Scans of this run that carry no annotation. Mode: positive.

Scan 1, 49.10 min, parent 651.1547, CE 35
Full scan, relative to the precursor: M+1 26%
565.2143/5%
519.1810/63%
475.2527/3%
433.1912/5%
403.2067/2%
271.0620/100%

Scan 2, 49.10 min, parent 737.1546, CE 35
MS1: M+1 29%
719.2849/4%
651.2519/13%
519.2724/58%
489.2915/6%
475.1371/3%
433.1755/5%
271.0798/100%

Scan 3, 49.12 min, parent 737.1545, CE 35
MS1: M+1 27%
719.2099/3%
651.2256/13%
519.1697/59%
489.3035/5%
433.1827/4%
271.0858/100%

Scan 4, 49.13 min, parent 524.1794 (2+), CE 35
740.2869/11%
593.3395/6%
486.7789/21%
459.7586/100%
450.8259/70%
441.8776/8%
408.1685/8%
395.3441/5%
308.2084/10%
179.0685/5%

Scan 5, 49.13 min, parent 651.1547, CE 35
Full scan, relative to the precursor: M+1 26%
565.1845/5%
519.1902/59%
475.2578/3%
433.1105/5%
271.0845/100%

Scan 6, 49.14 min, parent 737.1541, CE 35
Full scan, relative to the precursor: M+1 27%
719.2563/3%
651.1811/12%
519.1423/56%
489.2914/6%
433.1706/4%
271.0773/100%

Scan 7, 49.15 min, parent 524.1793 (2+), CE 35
740.3063/11%
515.4588/8%
486.8303/24%
459.8057/100%
450.8393/76%
441.7803/11%
422.2371/5%
408.1470/7%
308.1528/13%
179.0238/5%

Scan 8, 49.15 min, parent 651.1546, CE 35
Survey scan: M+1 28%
565.1882/5%
519.1481/59%
475.2219/3%
433.1213/4%
403.2106/3%
271.0824/100%

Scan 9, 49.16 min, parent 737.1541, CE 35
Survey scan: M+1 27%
719.1702/3%
652.1901/3%
651.2427/14%
520.2823/10%
519.1770/65%
489.2145/6%
475.1992/3%
433.1349/4%
272.1104/11%
271.1295/100%

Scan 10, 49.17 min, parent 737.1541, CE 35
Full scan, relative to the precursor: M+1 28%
719.2122/3%
651.1351/13%
519.2349/61%
489.2220/6%
475.1428/3%
433.1047/4%
271.0909/100%

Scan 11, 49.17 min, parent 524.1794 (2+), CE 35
740.2518/13%
593.3315/5%
486.7735/23%
459.7871/100%
450.8062/74%
441.8588/9%
422.3276/5%
408.2712/7%
395.2858/5%
308.1777/13%

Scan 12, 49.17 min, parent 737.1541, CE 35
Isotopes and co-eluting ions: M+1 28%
719.2376/4%
652.2208/3%
651.1734/13%
520.2614/11%
519.1603/59%
489.2002/5%
475.2401/3%
433.1181/4%
272.2104/12%
271.1100/100%

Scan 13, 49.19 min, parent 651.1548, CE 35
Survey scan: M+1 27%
565.3189/4%
519.1874/65%
475.2876/4%
433.2776/6%
271.0981/100%

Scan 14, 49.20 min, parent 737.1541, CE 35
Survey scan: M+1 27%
719.1756/4%
693.1537/3%
651.2720/13%
519.1916/59%
489.2040/5%
475.2453/3%
433.1724/5%
271.0777/100%

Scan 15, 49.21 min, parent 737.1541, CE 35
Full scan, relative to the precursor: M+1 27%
719.1931/3%
652.2720/6%
651.2135/14%
520.1981/21%
519.2161/55%
489.1907/6%
475.2263/3%
433.1245/4%
272.1121/21%
271.1216/100%

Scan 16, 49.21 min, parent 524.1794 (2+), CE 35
740.2735/13%
593.2907/5%
515.4336/8%
486.7662/26%
459.7902/100%
450.8348/78%
441.7959/10%
408.1475/9%
395.2291/5%
308.1512/15%

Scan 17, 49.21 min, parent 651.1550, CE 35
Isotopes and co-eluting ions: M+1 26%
565.2287/4%
519.1508/66%
475.2637/4%
433.1671/5%
403.2760/2%
271.0720/100%

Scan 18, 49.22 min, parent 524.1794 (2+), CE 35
740.3110/9%
593.3052/4%
515.5109/9%
486.9282/22%
459.8765/100%
450.9048/70%
441.9323/9%
408.3220/8%
395.2992/4%
308.2137/11%

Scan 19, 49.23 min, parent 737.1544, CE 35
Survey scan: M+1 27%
719.1906/4%
651.3198/14%
519.1771/60%
489.1458/6%
475.2629/3%
433.1123/5%
271.1062/100%

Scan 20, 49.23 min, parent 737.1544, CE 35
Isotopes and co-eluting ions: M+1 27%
719.1558/3%
652.1057/4%
651.2358/13%
520.1611/13%
519.2009/58%
489.1898/6%
475.2456/3%
433.1432/4%
272.0941/13%
271.1464/100%

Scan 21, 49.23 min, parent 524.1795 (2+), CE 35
740.3489/12%
593.2746/7%
486.7330/23%
459.7813/100%
450.8234/80%
441.9111/9%
408.2079/8%
395.3548/6%
308.1258/11%
179.0032/5%

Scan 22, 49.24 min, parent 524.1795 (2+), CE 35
740.3717/12%
515.3904/6%
486.9167/21%
459.8671/100%
450.9425/69%
441.8951/10%
408.3381/5%
395.2642/4%
308.1463/11%
179.0297/4%

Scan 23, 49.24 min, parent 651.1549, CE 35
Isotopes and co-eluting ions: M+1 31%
565.2187/5%
519.1546/61%
475.2753/3%
433.1371/5%
403.2260/2%
271.1002/100%

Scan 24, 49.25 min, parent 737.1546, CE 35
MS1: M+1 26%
719.3523/3%
693.2922/2%
651.2743/14%
519.1625/60%
489.2669/5%
475.1550/3%
433.1323/5%
271.0778/100%

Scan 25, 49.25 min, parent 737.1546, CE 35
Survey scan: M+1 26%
719.2036/3%
652.1978/5%
651.1945/12%
520.1724/18%
519.1527/54%
489.2217/5%
475.2005/2%
433.1339/3%
272.2048/20%
271.1057/100%

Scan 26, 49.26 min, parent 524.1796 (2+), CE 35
740.2829/15%
593.3167/6%
515.2773/8%
486.8066/23%
459.7823/100%
450.8635/83%
441.8432/9%
408.1917/5%
395.1695/7%
308.1373/13%

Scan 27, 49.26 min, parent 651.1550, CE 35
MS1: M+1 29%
565.2451/5%
519.1900/63%
475.2073/3%
433.1845/5%
403.2857/3%
271.1104/100%

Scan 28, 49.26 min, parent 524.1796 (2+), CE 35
740.3423/10%
515.5416/10%
486.9850/23%
459.8654/100%
451.3600/22%
450.7578/55%
441.9865/7%
422.3453/5%
408.4259/8%
308.1537/11%

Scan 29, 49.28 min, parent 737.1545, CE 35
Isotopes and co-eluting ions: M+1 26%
719.1942/4%
693.1859/2%
651.3289/14%
519.1961/54%
489.2919/6%
475.1597/3%
433.1350/3%
271.1126/100%

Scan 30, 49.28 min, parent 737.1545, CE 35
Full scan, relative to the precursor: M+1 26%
693.1191/3%
652.1649/7%
651.2051/13%
520.2996/27%
519.1903/51%
490.3239/2%
489.2333/4%
433.0800/4%
272.0693/30%
271.0803/100%

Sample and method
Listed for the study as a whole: Petroselinum crispum, blank sample
Mass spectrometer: LTQ-FT (Thermo Fisher Scientific)
Sample: cultivar: Paramount; tissue: root; organism: Petroselinum crispum; treatment: cultivation shelf grown
Study: LC-MS analysis of parsley
